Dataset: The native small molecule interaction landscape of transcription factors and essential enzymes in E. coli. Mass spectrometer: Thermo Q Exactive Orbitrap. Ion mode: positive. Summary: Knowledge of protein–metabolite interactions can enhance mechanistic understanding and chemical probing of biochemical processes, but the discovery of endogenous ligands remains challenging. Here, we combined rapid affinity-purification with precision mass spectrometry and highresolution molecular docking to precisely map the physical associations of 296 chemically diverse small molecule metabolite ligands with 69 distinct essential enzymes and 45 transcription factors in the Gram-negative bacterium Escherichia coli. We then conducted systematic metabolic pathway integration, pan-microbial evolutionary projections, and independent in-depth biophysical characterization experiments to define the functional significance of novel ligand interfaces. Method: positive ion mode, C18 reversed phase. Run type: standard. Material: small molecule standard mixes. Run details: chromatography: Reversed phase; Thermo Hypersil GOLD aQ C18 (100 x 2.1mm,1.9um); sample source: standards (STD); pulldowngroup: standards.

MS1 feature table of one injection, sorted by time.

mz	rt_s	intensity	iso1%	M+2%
331.189	273	2.4e4	-	-
165.055	273	2.1e4	-	-
363.215	273	1.9e4	-	-
453.860	273	1.9e4	-	-
203.107	274	1.8e5	-	-
161.096	274	1.5e5	-	-
299.162	274	1.0e5	-	-
311.222	274	5.3e4	-	-
238.144	274	4.5e4	-	-
351.216	274	4.4e4	-	-
259.169	274	3.0e4	-	-
383.243	274	2.7e4	-	-
296.223	275	2.2e5	25	-
264.103	275	1.7e5	24	-
288.290	275	1.4e5	14	-
263.095	275	9.2e4	-	-
257.151	275	8.8e4	-	-
291.126	275	8.3e4	-	-
301.178	275	8.2e4	-	-
360.158	275	7.1e4	-	-
217.156	275	6.9e4	-	-
298.275	275	6.0e4	-	-
338.268	275	4.5e4	-	-
335.220	275	4.3e4	-	-
361.238	275	3.9e4	-	-
273.149	275	2.6e4	-	-
350.288	275	2.4e4	-	-
363.253	275	2.2e4	-	-
272.855	275	2.1e4	-	-
227.165	275	1.9e4	-	-
269.194	275	1.9e4	-	-
355.249	275	1.9e4	-	-
291.159	276	1.3e5	-	-
275.155	276	1.2e5	26	-
319.079	276	6.9e4	-	-
270.316	276	5.6e4	-	-
341.233	276	2.1e4	-	-
464.374	276	1.7e4	-	-
287.201	276	1.7e4	-	-
317.173	277	8.1e4	-	-
273.139	277	4.2e4	-	-
186.222	277	3.5e4	-	-
177.993	277	3.1e4	-	-
158.097	277	2.4e4	-	-
371.184	277	2.1e4	-	-
206.988	277	1.7e4	-	-
319.100	278	1.8e5	21	-
327.254	278	9.3e4	-	-
200.238	278	5.4e4	-	-
343.137	278	5.2e4	-	-
277.054	278	3.8e4	-	-
383.129	278	3.7e4	-	-
493.282	278	3.6e4	-	-
271.167	278	3.6e4	-	-
360.140	278	2.9e4	-	-
294.243	278	2.9e4	-	-
399.155	278	2.5e4	-	-
498.401	278	1.6e4	-	-
431.278	279	1.5e5	28	-
219.138	279	8.4e4	-	-
167.034	279	7.4e4	-	-
463.215	279	5.6e4	-	-
367.246	279	4.8e4	-	-
301.238	279	2.9e4	-	-
278.248	279	2.7e4	-	-
426.322	280	1.9e5	31	-
240.233	280	1.4e5	-	-
343.296	280	1.4e5	21	-
455.385	280	9.5e4	-	-
222.000	280	1.7e4	-	-
281.173	282	2.5e5	16	-
214.253	282	1.1e5	18	-
193.159	282	1.0e5	-	-
366.262	282	5.9e4	-	-
436.343	282	4.6e4	-	-
326.270	282	3.8e4	-	-
301.285	282	3.0e4	-	-
197.190	282	2.1e4	-	-
397.187	282	2.0e4	-	-
301.217	283	1.9e4	-	-
288.254	284	1.3e5	-	-
365.137	284	4.5e4	-	-
381.226	284	3.1e4	-	-
310.236	284	3.0e4	-	-
414.301	284	2.5e4	-	-
361.201	284	2.4e4	-	-
371.163	284	2.2e4	-	-
231.138	284	1.7e4	-	-
355.071	284	1.6e4	-	-
259.100	285	2.5e5	-	-
229.112	285	1.5e5	-	-
247.122	285	1.1e5	-	-
399.219	285	9.7e4	-	-
305.087	285	8.1e4	-	-
290.118	285	6.3e4	-	-
431.156	285	6.0e4	-	-
323.098	285	5.9e4	-	-
317.211	285	5.2e4	-	-
287.164	285	3.2e4	-	-
309.279	285	1.7e4	-	-
